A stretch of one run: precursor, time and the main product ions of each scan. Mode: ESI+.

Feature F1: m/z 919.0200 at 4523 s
479.5275 ... 5; 544.5801 ... 4; 576.6871 ... 6; 590.9297 ... 4
601.7797 ... 5; 622.8392 ... 4; 634.8038 ... 5; 635.7523 ... 5
638.9082 ... 4; 655.5598 ... 4; 680.8429 ... 4; 703.9146 ... 4
772.3444 ... 10; 843.4475 ... 6; 858.9961 ... 19; 859.8269 ... 6
873.3826 ... 5; 884.0621 ... 10; 885.2031 ... 9; 900.4170 ... 23
901.2382 ... 65; 902.2233 ... 100

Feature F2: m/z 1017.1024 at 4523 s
106.8986 ... 63; 119.1604 ... 57; 133.8765 ... 53; 142.0099 ... 58
184.0733 ... 68; 201.1280 ... 86; 224.8457 ... 47; 259.2058 ... 100
398.9122 ... 50; 417.5126 ... 61; 420.3363 ... 61; 435.5171 ... 54
638.4529 ... 58

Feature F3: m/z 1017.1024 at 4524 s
259.2187 ... 1; 510.5689 ... 1; 634.8015 ... 1; 647.6481 ... 1
869.8452 ... 1; 885.9572 ... 2; 923.9441 ... 1; 929.4255 ... 1
952.1462 ... 1; 957.2701 ... 1; 959.1407 ... 1; 964.3561 ... 2
981.2362 ... 2; 982.2258 ... 4; 999.2125 ... 11; 1000.2434 ... 100
1000.9962 ... 4

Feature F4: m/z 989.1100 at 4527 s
356.3937 ... 4; 603.7368 ... 1; 633.4166 ... 1; 650.9373 ... 2
661.7128 ... 2; 663.9191 ... 2; 689.8040 ... 3; 715.9799 ... 1
717.8096 ... 2; 770.9924 ... 2; 896.3020 ... 2; 928.2783 ... 2
929.1935 ... 6; 930.0037 ... 2; 934.4401 ... 2; 945.1432 ... 2
953.2352 ... 6; 954.0294 ... 3; 957.4064 ... 2; 971.0049 ... 35
972.1066 ... 100; 972.7823 ... 3

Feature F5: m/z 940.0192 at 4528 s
449.5399 ... 6; 575.8256 ... 6; 603.8901 ... 8; 631.7684 ... 9
645.7782 ... 6; 673.9141 ... 6; 687.9586 ... 7; 701.8506 ... 7
715.9796 ... 6; 729.9501 ... 8; 757.9800 ... 9; 786.0753 ... 6
800.0059 ... 6; 813.9574 ... 7; 842.1357 ... 9; 856.1904 ... 10
870.2081 ... 7; 884.2142 ... 11; 913.1870 ... 18; 921.5304 ... 6
922.1608 ... 100; 923.1251 ... 12

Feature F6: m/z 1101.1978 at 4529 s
536.5844 ... 7; 687.8708 ... 6; 801.9856 ... 7; 913.5927 ... 4
918.0245 ... 6; 997.4877 ... 5; 1025.3258 ... 10; 1026.4220 ... 6
1039.5612 ... 10; 1041.1937 ... 17; 1042.0173 ... 8; 1043.1388 ... 11
1045.1222 ... 6; 1046.1901 ... 5; 1048.3528 ... 13; 1065.4307 ... 16
1066.3772 ... 50; 1069.2003 ... 6; 1070.1389 ... 5; 1083.2487 ... 60
1084.2902 ... 100; 1092.1432 ... 5

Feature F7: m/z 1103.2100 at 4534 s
610.7327 ... 10; 696.9978 ... 9; 807.0723 ... 9; 830.9955 ... 9
839.2031 ... 10; 850.7577 ... 12; 858.0200 ... 15; 877.1858 ... 10
919.8485 ... 10; 935.3198 ... 10; 1005.2534 ... 12; 1013.2047 ... 11
1027.2896 ... 15; 1029.9078 ... 11; 1043.0726 ... 16; 1043.8752 ... 25
1047.9275 ... 26; 1059.3127 ... 9; 1065.2838 ... 12; 1085.2422 ... 100
1086.2133 ... 16; 1095.3419 ... 17

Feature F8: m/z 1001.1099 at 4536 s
619.9546 ... 6; 676.8671 ... 6; 750.9392 ... 6; 829.8263 ... 6
901.0925 ... 6; 903.2196 ... 5; 927.2883 ... 5; 941.0975 ... 20
943.1733 ... 8; 943.9674 ... 5; 945.1461 ... 5; 948.1489 ... 5
955.2638 ... 6; 957.0308 ... 5; 965.2705 ... 15; 966.2971 ... 23
967.3490 ... 5; 971.1530 ... 5; 982.5316 ... 17; 983.2462 ... 72
984.2295 ... 100; 984.9976 ... 9

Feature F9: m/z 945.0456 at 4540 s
356.3782 ... 1; 885.0596 ... 1; 885.8423 ... 2; 899.4470 ... 1
908.9479 ... 1; 909.8594 ... 1; 926.4060 ... 7; 927.2872 ... 32
928.1642 ... 100; 929.3151 ... 1

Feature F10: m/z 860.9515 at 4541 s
272.2947 ... 1; 282.3155 ... 3; 296.3311 ... 7; 300.3260 ... 27
328.3573 ... 2; 338.3781 ... 2; 352.3934 ... 4; 356.3886 ... 16
842.9408 ... 5; 860.9510 ... 100

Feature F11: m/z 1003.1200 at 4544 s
520.9790 ... 6; 664.7509 ... 6; 720.6250 ... 8; 750.8651 ... 6
752.0485 ... 6; 828.6040 ... 5; 862.4032 ... 9; 880.2666 ... 7
914.6625 ... 5; 919.0771 ... 6; 927.2281 ... 7; 928.9087 ... 6
942.9968 ... 18; 943.9470 ... 6; 945.2755 ... 6; 959.7135 ... 8
967.1549 ... 9; 968.3031 ... 7; 970.7391 ... 11; 985.0857 ... 74
986.1417 ... 100; 987.3593 ... 6

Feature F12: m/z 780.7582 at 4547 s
109.1011 ... 11; 122.1237 ... 7; 184.0732 ... 100; 255.2307 ... 11
264.8684 ... 7; 342.2381 ... 7; 389.3055 ... 32; 626.0333 ... 9
673.2275 ... 9

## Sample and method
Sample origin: Homo sapiens
Acquired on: LTQ Orbitrap Velos
Study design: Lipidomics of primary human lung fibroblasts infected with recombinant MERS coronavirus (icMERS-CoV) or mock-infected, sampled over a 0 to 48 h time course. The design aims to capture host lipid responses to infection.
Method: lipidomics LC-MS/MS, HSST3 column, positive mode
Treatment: icMERS-CoV infection
Material: primary lung fibroblasts
Time: 12 h
Dataset: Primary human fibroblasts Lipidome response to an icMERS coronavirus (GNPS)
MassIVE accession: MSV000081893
